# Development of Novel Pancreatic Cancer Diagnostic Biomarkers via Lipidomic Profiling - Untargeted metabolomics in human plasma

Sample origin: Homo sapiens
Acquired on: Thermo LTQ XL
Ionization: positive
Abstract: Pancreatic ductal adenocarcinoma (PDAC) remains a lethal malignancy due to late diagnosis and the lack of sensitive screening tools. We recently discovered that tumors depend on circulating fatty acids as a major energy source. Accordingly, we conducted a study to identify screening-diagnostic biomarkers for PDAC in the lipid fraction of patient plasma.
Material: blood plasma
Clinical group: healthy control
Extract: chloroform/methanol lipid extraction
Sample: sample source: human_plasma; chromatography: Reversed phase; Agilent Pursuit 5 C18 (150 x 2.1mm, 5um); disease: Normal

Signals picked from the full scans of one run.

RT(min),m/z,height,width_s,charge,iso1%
1.05,199.168,6.7e5,4,-,-
1.07,62.068,7.2e5,4,-,-
1.11,162.112,2.2e6,2,-,-
1.11,80.947,1.5e6,4,-,-
1.12,96.921,1.1e6,2,-,-
1.15,217.104,1.8e6,4,-,-
1.17,143.067,4.0e6,17,-,-
1.18,281.171,2.0e6,18,-,-
1.18,136.047,1.8e6,6,-,-
1.18,302.143,1.5e6,7,-,-
1.19,83.046,1.3e7,13,-,-
1.20,114.066,2.0e6,13,-,-
1.20,116.070,1.7e6,10,-,-
1.21,301.140,8.8e6,16,-,-
1.21,203.052,7.4e6,11,-,-
1.21,118.086,4.8e6,16,-,-
1.21,219.026,3.0e6,11,-,-
1.21,317.114,2.8e6,14,-,-
1.22,90.976,4.2e6,11,-,-
1.22,106.950,1.7e6,9,-,-
1.22,140.068,1.3e6,5,-,-
1.22,115.036,1.3e6,3,-,-
1.24,83.021,1.7e6,5,-,-
1.27,158.963,2.5e6,11,-,-
1.27,242.924,1.4e6,4,-,-
1.28,157.083,2.1e6,17,-,-
1.28,226.951,1.8e6,7,-,-
1.28,135.002,1.4e6,7,-,-
1.31,414.214,1.6e6,10,-,-
1.35,166.085,3.7e6,16,-,-
1.36,132.101,1.1e7,17,-,-
1.39,245.135,1.9e6,2,-,-
1.40,145.017,1.5e6,9,-,-
1.41,205.075,1.8e6,10,-,-
1.41,399.243,1.6e6,9,-,-
1.51,185.114,1.4e6,2,-,-
1.52,229.140,6.9e6,7,-,-
1.53,207.158,7.1e6,5,-,-
1.53,163.132,2.4e6,6,-,-
1.53,224.185,2.1e6,4,-,-
1.56,61.064,1.6e7,147,-,-
1.56,391.229,2.2e6,4,-,-
1.57,359.202,2.7e6,5,-,-
1.76,121.122,5.3e7,153,-,-
1.76,376.258,4.4e7,13,1,23
1.76,103.111,2.4e7,153,-,-
1.76,393.285,1.8e7,17,1,21
1.76,398.240,9.8e6,31,-,-
1.76,79.075,5.2e6,151,-,-
1.80,399.244,2.1e6,18,-,-
1.86,271.062,1.3e6,4,-,-
2.06,121.085,2.8e6,75,-,-
2.07,135.101,1.1e6,53,-,-
2.12,316.247,1.7e6,10,-,-
2.18,205.074,1.8e6,78,-,-
2.18,145.017,1.3e6,67,-,-
2.19,143.067,1.3e6,60,-,-
2.21,122.125,3.7e6,153,-,-
2.31,260.236,3.6e6,7,-,-
2.39,104.115,1.7e6,112,-,-
2.41,83.046,7.1e5,8,-,-
2.47,342.263,1.5e6,10,-,-
2.52,199.168,1.1e6,45,-,-
2.78,302.143,1.1e6,31,-,-
2.86,288.289,3.2e6,10,-,-
2.94,281.171,8.5e6,7,1,13
2.94,185.117,1.7e6,6,-,-
2.94,259.190,2.1e7,7,1,15
2.94,276.216,1.6e6,6,-,-
2.99,260.236,4.0e6,5,-,-
3.00,205.085,4.6e6,39,-,-
3.00,149.023,2.3e6,23,-,-
3.01,279.158,2.0e7,44,1,17
3.01,301.140,8.9e6,22,1,17
3.06,199.168,9.3e5,4,-,-
3.12,393.310,2.7e7,6,1,25
3.13,415.292,1.4e6,4,-,-
3.13,288.289,3.1e6,9,-,-
3.17,290.283,3.8e6,9,-,-
3.33,199.169,5.1e7,5,1,13
3.33,287.221,3.6e7,6,1,17
3.33,309.203,2.2e7,6,1,17
3.33,304.248,1.7e7,6,1,18
3.33,111.116,1.3e7,5,-,-
3.40,302.143,1.1e6,22,-,-
3.42,149.023,1.8e6,26,-,-
3.44,143.067,8.9e5,22,-,-
3.44,121.085,2.1e6,84,-,-
3.52,468.307,1.5e6,4,-,-
3.54,542.322,9.3e5,2,-,-
3.65,494.323,5.3e6,5,1,25
3.65,516.304,8.5e5,3,-,-
3.72,299.257,8.2e5,5,-,-
3.77,568.338,1.5e6,4,-,-
3.79,544.338,1.7e6,5,-,-
3.80,316.320,1.6e6,12,-,-
3.84,520.338,7.9e6,5,1,27
3.88,372.310,9.4e5,3,-,-
3.92,288.268,1.2e6,5,-,-
3.94,143.067,6.3e5,4,-,-
